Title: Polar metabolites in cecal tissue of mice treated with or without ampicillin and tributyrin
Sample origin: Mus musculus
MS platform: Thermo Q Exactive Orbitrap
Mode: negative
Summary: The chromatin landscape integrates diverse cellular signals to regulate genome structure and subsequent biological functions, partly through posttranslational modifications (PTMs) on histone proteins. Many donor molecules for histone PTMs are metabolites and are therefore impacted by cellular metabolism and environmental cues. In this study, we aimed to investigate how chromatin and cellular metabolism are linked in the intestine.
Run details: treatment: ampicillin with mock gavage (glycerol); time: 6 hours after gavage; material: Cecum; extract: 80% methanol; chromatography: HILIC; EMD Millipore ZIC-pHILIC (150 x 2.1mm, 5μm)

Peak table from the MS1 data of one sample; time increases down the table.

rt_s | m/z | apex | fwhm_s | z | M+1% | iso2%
426 | 152.047 | 3.9e4 | 13 | - | - | -
426 | 115.015 | 3.9e4 | 12 | - | - | -
426 | 117.020 | 3.8e4 | 15 | - | - | -
426 | 79.030 | 3.6e4 | 8 | - | - | -
428 | 176.039 | 1.2e5 | 19 | - | - | -
428 | 114.936 | 1.1e5 | 10 | - | - | -
428 | 96.009 | 9.2e4 | 69 | - | - | -
428 | 143.035 | 8.6e4 | 35 | - | - | -
428 | 146.046 | 6.2e4 | 29 | - | - | -
428 | 128.942 | 4.7e4 | 23 | - | - | -
429 | 769.200 | 4.7e4 | 21 | 1 | 43 | 13
430 | 136.991 | 1.4e5 | 23 | - | - | -
430 | 288.071 | 4.8e4 | 19 | - | - | -
430 | 297.243 | 3.4e4 | 33 | - | - | -
432 | 111.009 | 2.6e5 | 21 | - | - | -
432 | 180.034 | 1.1e5 | 19 | - | - | -
433 | 529.285 | 6.6e4 | 21 | - | - | -
433 | 528.264 | 4.0e4 | 23 | 1 | 34 | -
433 | 448.041 | 3.9e4 | 25 | 1 | 26 | -
434 | 192.034 | 8.5e4 | 19 | - | - | -
434 | 144.067 | 6.9e4 | 40 | - | - | -
434 | 329.085 | 5.3e4 | 21 | - | - | -
434 | 212.002 | 3.5e4 | 15 | - | - | -
435 | 477.178 | 8.4e4 | 19 | 1 | 19 | -
435 | 637.161 | 6.7e4 | 15 | 1 | 24 | -
435 | 690.330 | 5.3e4 | 34 | - | - | -
435 | 808.270 | 5.2e4 | 13 | 1 | 43 | 11
435 | 713.353 | 3.5e4 | 21 | 1 | 41 | -
436 | 302.066 | 1.0e5 | 19 | - | - | -
436 | 334.077 | 5.4e4 | 21 | - | - | -
436 | 366.014 | 4.8e4 | 11 | - | - | -
436 | 465.106 | 1.1e5 | 21 | - | - | -
436 | 504.222 | 8.6e4 | 23 | 1 | 29 | -
436 | 555.169 | 5.8e4 | 17 | 1 | 20 | -
436 | 625.273 | 3.8e4 | 17 | 1 | 31 | -
438 | 349.002 | 2.1e5 | 21 | 1 | 17 | -
438 | 135.044 | 1.6e5 | 19 | - | - | -
438 | 60.977 | 1.4e5 | 8 | - | - | -
438 | 259.076 | 5.8e4 | 19 | - | - | -
438 | 93.009 | 4.1e4 | 6 | - | - | -
438 | 304.063 | 3.8e4 | 21 | - | - | -
438 | 227.997 | 3.5e4 | 17 | - | - | -
438 | 636.289 | 3.4e4 | 21 | 1 | 34 | -
440 | 84.991 | 7.9e4 | 116 | - | - | -
440 | 253.051 | 5.9e4 | 19 | - | - | -
440 | 458.263 | 8.5e4 | 21 | 1 | 30 | 5
442 | 348.102 | 4.1e4 | 19 | - | - | -
442 | 306.076 | 3.4e4 | 35 | - | - | -
444 | 61.008 | 1.5e5 | 6 | - | - | -
444 | 468.104 | 7.7e4 | 69 | - | - | -
444 | 697.213 | 6.1e4 | 19 | 1 | 36 | 12
446 | 111.009 | 2.8e5 | 8 | - | - | -
446 | 93.046 | 1.3e5 | 27 | - | - | -
446 | 72.992 | 1.1e5 | 8 | - | - | -
446 | 202.072 | 6.0e4 | 19 | - | - | -
446 | 295.609 | 4.7e4 | 15 | - | - | -
446 | 93.009 | 3.7e4 | 8 | - | - | -
448 | 505.099 | 1.1e5 | 21 | 1 | 26 | 6
449 | 91.040 | 1.6e5 | 23 | - | - | -
449 | 61.008 | 1.4e5 | 10 | - | - | -
449 | 288.619 | 1.0e5 | 15 | - | - | -
449 | 227.104 | 7.8e4 | 23 | - | - | -
449 | 128.072 | 4.2e4 | 130 | - | - | -
449 | 146.036 | 3.9e4 | 10 | - | - | -
450 | 525.271 | 3.9e4 | 21 | 1 | 28 | -
452 | 578.247 | 1.1e5 | 17 | 1 | 30 | 9
453 | 117.997 | 4.0e4 | 19 | - | - | -
453 | 289.121 | 3.9e4 | 8 | - | - | -
454 | 470.104 | 4.8e4 | 71 | - | - | -
455 | 255.099 | 4.3e4 | 17 | - | - | -
457 | 164.986 | 3.0e5 | 27 | - | - | -
457 | 111.009 | 2.8e5 | 15 | - | - | -
457 | 115.004 | 2.3e5 | 10 | - | - | -
457 | 91.030 | 1.8e5 | 8 | - | - | -
457 | 72.992 | 1.4e5 | 6 | - | - | -
457 | 93.009 | 4.3e4 | 8 | - | - | -
457 | 148.062 | 4.0e4 | 21 | - | - | -
459 | 94.981 | 1.7e5 | 113 | - | - | -
459 | 238.075 | 5.5e4 | 29 | - | - | -
459 | 211.084 | 3.6e4 | 104 | - | - | -
459 | 469.101 | 2.9e5 | 71 | - | - | -
459 | 738.208 | 5.8e4 | 13 | 1 | 32 | 9
461 | 60.977 | 1.6e5 | 10 | - | - | -
461 | 61.008 | 1.0e5 | 8 | - | - | -
461 | 112.040 | 3.9e4 | 42 | - | - | -
461 | 193.051 | 3.9e4 | 13 | - | - | -
461 | 441.211 | 4.6e4 | 13 | 1 | 20 | 11
463 | 133.052 | 2.0e5 | 8 | - | - | -
463 | 72.991 | 2.0e5 | 25 | - | - | -
463 | 159.068 | 1.8e5 | 8 | - | - | -
463 | 163.063 | 1.7e5 | 8 | - | - | -
463 | 107.025 | 1.6e5 | 10 | - | - | -
463 | 122.036 | 1.5e5 | 10 | - | - | -
463 | 171.068 | 1.3e5 | 15 | - | - | -
463 | 186.078 | 1.3e5 | 13 | - | - | -
463 | 107.038 | 6.1e4 | 10 | - | - | -
463 | 161.083 | 5.4e4 | 8 | - | - | -
463 | 213.089 | 5.1e4 | 8 | - | - | -
463 | 119.061 | 5.0e4 | 8 | - | - | -
463 | 104.026 | 4.9e4 | 19 | - | - | -
